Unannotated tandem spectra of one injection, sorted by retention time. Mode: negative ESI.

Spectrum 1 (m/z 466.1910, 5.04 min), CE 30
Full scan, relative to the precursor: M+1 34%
164.073:56
386.235:100

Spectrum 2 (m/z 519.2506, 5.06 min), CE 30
161.021:100
519.251:92

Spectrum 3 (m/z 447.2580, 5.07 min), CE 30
279.235:100

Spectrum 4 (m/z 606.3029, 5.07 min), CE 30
161.024:55
606.300:100

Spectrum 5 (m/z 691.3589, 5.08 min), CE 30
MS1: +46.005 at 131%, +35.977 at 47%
191.054:70
293.212:100

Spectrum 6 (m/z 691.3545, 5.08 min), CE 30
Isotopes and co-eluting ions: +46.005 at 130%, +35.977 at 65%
293.211:100
397.134:63

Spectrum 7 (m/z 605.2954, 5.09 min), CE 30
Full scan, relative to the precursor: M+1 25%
161.024:33
605.298:100

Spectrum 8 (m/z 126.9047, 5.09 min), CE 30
126.904:100

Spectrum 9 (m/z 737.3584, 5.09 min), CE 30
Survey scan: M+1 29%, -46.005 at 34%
235.083:12
293.212:100
397.134:23
415.146:50

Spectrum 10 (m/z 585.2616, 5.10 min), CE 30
164.071:68
206.083:68
585.263:100

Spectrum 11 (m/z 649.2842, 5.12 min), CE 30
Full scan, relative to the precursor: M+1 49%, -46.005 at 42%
161.024:13
605.299:100

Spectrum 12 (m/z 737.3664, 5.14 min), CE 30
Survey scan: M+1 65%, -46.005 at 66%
293.213:100
397.134:65
415.147:43

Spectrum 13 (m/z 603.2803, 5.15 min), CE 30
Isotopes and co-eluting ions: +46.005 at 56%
161.024:62
603.280:100

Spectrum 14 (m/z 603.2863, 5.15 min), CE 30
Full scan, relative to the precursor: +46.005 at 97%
161.024:100
317.147:20
603.280:90

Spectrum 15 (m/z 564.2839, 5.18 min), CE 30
164.071:92
170.974:27
564.280:100

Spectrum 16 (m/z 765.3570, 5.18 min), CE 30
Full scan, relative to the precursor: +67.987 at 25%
573.286:50
719.347:100

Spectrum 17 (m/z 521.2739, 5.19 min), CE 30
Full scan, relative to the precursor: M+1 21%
161.024:49
285.754:19
312.202:25
429.228:100
447.246:41
521.273:45

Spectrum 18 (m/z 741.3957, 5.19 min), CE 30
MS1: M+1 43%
741.396:100

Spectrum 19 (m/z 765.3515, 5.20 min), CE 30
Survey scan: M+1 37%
573.294:26
697.365:66
719.342:100

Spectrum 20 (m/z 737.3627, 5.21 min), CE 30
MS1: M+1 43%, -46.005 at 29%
213.094:9
293.213:100
397.135:33
415.144:57

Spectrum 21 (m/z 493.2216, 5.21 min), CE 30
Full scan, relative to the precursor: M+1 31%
185.021:23
293.177:100
325.203:27

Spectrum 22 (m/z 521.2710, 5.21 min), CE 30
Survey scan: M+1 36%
147.044:16
161.025:100
164.072:65
179.036:20
312.196:73
394.998:10
429.228:82
447.238:31
521.276:43

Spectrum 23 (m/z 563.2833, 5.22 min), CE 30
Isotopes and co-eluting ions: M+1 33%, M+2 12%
161.024:37
164.071:18
563.288:100

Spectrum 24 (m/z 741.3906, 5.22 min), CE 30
196.171:7
741.393:100

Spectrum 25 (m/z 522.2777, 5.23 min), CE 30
522.265:100

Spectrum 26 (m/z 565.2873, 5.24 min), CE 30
161.025:100
565.295:69

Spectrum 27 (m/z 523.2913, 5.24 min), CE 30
161.024:86
449.257:57
523.285:100

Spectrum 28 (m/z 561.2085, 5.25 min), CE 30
293.176:100
325.201:92

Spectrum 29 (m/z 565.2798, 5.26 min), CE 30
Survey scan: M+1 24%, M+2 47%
177.129:28
565.284:100

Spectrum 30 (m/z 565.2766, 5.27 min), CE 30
565.297:100

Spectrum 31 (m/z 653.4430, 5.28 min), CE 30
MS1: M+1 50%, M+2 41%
653.440:100

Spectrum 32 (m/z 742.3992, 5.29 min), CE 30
184.056:6
742.397:100

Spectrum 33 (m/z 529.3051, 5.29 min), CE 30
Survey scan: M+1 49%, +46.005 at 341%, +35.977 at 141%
161.042:36
293.213:100

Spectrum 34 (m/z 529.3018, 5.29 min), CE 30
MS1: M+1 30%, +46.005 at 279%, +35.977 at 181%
293.215:100

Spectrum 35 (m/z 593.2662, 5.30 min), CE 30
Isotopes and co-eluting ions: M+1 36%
146.332:6
209.045:25
593.267:100

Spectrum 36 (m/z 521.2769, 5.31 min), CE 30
312.197:100

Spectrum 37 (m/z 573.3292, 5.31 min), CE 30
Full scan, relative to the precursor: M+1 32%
291.198:100
385.937:26
502.978:21

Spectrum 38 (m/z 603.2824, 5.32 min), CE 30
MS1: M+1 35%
161.023:33
603.282:100

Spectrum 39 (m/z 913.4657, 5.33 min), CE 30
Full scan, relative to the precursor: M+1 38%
913.466:100

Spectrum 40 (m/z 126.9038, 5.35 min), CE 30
126.904:100

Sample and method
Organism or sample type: Ipomoea batatas
Mass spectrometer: Shimadzu LCMS-9030
Preparation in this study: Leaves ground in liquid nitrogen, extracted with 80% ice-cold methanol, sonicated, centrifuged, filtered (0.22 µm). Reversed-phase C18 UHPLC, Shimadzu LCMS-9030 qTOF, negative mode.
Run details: extract: 80% methanol; method: reversed-phase C18, negative mode, Shimadzu LCMS-9030 qTOF; strain: Blesbok; material: leaves
Data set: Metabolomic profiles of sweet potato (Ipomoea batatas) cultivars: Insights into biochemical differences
